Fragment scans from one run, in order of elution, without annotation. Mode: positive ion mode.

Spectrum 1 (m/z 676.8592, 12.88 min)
> 50 % at m/z 200.951.
20–50 % at m/z 270.980 336.930.
5–20 % at m/z 135.005 152.072 158.968 159.967 202.958 202.995 218.913 226.949 248.181 265.963 268.939 268.968 306.197 310.966 337.061 378.919 379.927 391.275 404.919 405.322 433.970 447.904 474.439 556.833 616.385.

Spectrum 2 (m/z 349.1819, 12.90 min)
> 50 % at m/z 349.182.
20–50 % at m/z 272.166 333.167.
5–20 % at m/z 151.128 207.113 216.040 219.058 232.058 281.187 302.123 307.086 340.115.

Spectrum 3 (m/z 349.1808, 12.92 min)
> 50 % at m/z 349.184.
5–20 % at m/z 187.000 193.087 217.036 230.055 231.059 277.170 286.255 305.164 347.177 347.269.
≤ 5 % at m/z 187.065.

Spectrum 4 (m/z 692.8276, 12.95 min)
> 50 % at m/z 158.966 200.952 216.923 226.951.
20–50 % at m/z 336.925 352.903 362.929.
5–20 % at m/z 135.001 151.148 162.050 201.956 206.129 228.953 279.138 284.994 285.044 353.281 353.919 354.883 373.330 404.906 418.958 420.874 479.342 556.876 612.907 690.149 690.620.

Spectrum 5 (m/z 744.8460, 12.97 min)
> 50 % at m/z 200.952 336.925.
20–50 % at m/z 226.952 242.929 270.979 404.919 473.905.
5–20 % at m/z 107.964 129.990 154.009 158.961 205.082 216.924 268.960 337.928 367.035 381.923 401.949 446.908 460.909 474.908 498.892 542.143 542.913 543.122 658.848 677.464 740.805.

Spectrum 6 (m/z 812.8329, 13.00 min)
> 50 % at m/z 150.129 226.953 472.906.
20–50 % at m/z 135.102 151.129 158.964 336.929 362.930 404.918 430.913 498.904 540.890 610.919 676.872.
5–20 % at m/z 216.920 242.920 294.947 363.916 402.954 405.960 446.905 516.994 537.903 538.922 540.047 542.873 608.887 710.826.

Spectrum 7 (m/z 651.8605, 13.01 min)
> 50 % at m/z 226.953.
5–20 % at m/z 150.122 158.961 175.958 200.953 216.920 227.962 228.958 230.932 243.946 245.991 249.113 249.154 255.928 296.987 310.926 313.040 329.906 349.133 352.907 363.179 367.104 370.352 379.911 404.916 430.909 481.248 649.544.

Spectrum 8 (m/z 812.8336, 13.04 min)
> 50 % at m/z 150.127 226.952 336.923 362.922 404.920 472.897 608.872.
20–50 % at m/z 430.916 469.924 475.954 540.889.
5–20 % at m/z 134.094 151.137 200.954 226.990 312.906 406.955 446.800 447.911 468.214 474.904 583.914 658.792 676.864 677.872 741.641 744.608 761.840.

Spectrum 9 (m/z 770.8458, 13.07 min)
> 50 % at m/z 226.952.
20–50 % at m/z 362.927 430.915.
5–20 % at m/z 158.963 184.076 294.938 498.891 638.840 768.098.
≤ 5 % at m/z 173.818 200.946 216.924 217.943 227.952 296.939 363.928 433.908 434.717 447.923 450.889 500.150 523.343 527.275 661.865 696.839 702.524 702.863 768.594.

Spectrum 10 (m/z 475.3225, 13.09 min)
> 50 % at m/z 475.325.
5–20 % at m/z 200.954.
≤ 5 % at m/z 135.003 158.967 174.956 184.894 201.956 227.113 255.944 263.116 269.955 295.046 343.117 346.110 383.235 405.231 427.202 429.282 443.227 468.490 469.895 470.866 473.355 473.444.

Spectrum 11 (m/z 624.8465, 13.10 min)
> 50 % at m/z 226.951.
20–50 % at m/z 158.964 200.954 216.922.
5–20 % at m/z 217.930 227.089 227.948 230.932 284.175 284.919 291.196 294.940 303.970 315.054 336.924 344.867 352.896 384.834 404.912 404.942 420.878 422.911 423.242 440.216 478.876 487.419 530.837 614.831.

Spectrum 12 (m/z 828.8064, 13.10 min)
> 50 % at m/z 226.951 352.901 420.886 430.916.
20–50 % at m/z 158.962 216.927 362.922 368.906 422.885 472.910 488.875 490.878 498.899 502.870 540.898 556.888 676.866 752.787.
5–20 % at m/z 90.975 271.078 284.915 286.913 291.899 378.888 379.919 421.895 556.856 667.850.

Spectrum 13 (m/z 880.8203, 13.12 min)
> 50 % at m/z 226.953 404.914 472.899 540.892.
20–50 % at m/z 158.963 200.955 336.932 362.924 420.884 608.884 702.845.
5–20 % at m/z 90.979 216.922 232.899 270.980 294.937 337.924 407.169 430.919 473.902 474.925 498.899 541.896 594.834 718.840 738.837 790.768 791.574.

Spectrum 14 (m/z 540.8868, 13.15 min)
> 50 % at m/z 200.952.
5–20 % at m/z 158.967 174.953 226.951 310.932 336.933 539.349.
≤ 5 % at m/z 65.062 135.003 194.051 203.035 205.082 227.182 242.945 268.940 270.871 303.914 308.889 310.871 312.196 353.247 378.919 409.231 446.899 451.253 475.328 475.377 481.139.

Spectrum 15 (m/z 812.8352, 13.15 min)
> 50 % at m/z 226.951 336.926 404.915 472.901.
20–50 % at m/z 200.957 405.919 431.917 473.908 540.894 608.892.
5–20 % at m/z 150.130 151.126 158.964 294.937 295.046 362.928 430.912 472.227 474.938 498.898 514.883 582.775 582.872 589.467 610.884 650.860 702.873 718.856.

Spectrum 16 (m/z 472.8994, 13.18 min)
> 50 % at m/z 200.950.
20–50 % at m/z 226.951 228.949 453.348.
5–20 % at m/z 158.962 174.957 202.953 232.914 239.083 242.930 243.942 283.880 295.066 298.120 298.897 306.902 318.788 356.870 357.182 365.839 372.888 386.272 405.816 407.168 468.727.

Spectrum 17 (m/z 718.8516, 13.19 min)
> 50 % at m/z 226.950 310.928.
20–50 % at m/z 200.961 220.932 242.925 252.900 285.108 294.937 378.908 404.918.
5–20 % at m/z 174.954 181.079 288.911 330.914 349.167 362.930 363.935 366.898 376.892 395.906 402.870 412.886 446.840 486.828 513.254 526.855 598.824 678.776.

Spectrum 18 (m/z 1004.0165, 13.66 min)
> 50 % at m/z 944.013.
20–50 % at m/z 267.111 945.004.
5–20 % at m/z 570.401 767.236 773.185 807.722 836.629 847.712 849.701 854.674 860.700 923.955 950.187.

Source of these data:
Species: Acropora yongei
MS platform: maXis
Preparation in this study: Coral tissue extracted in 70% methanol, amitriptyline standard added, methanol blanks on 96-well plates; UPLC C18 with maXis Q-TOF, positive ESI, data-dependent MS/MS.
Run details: method: C18 UPLC, positive ESI, maXis Q-TOF; extract: 70% methanol; material: coral tissue extract
Study: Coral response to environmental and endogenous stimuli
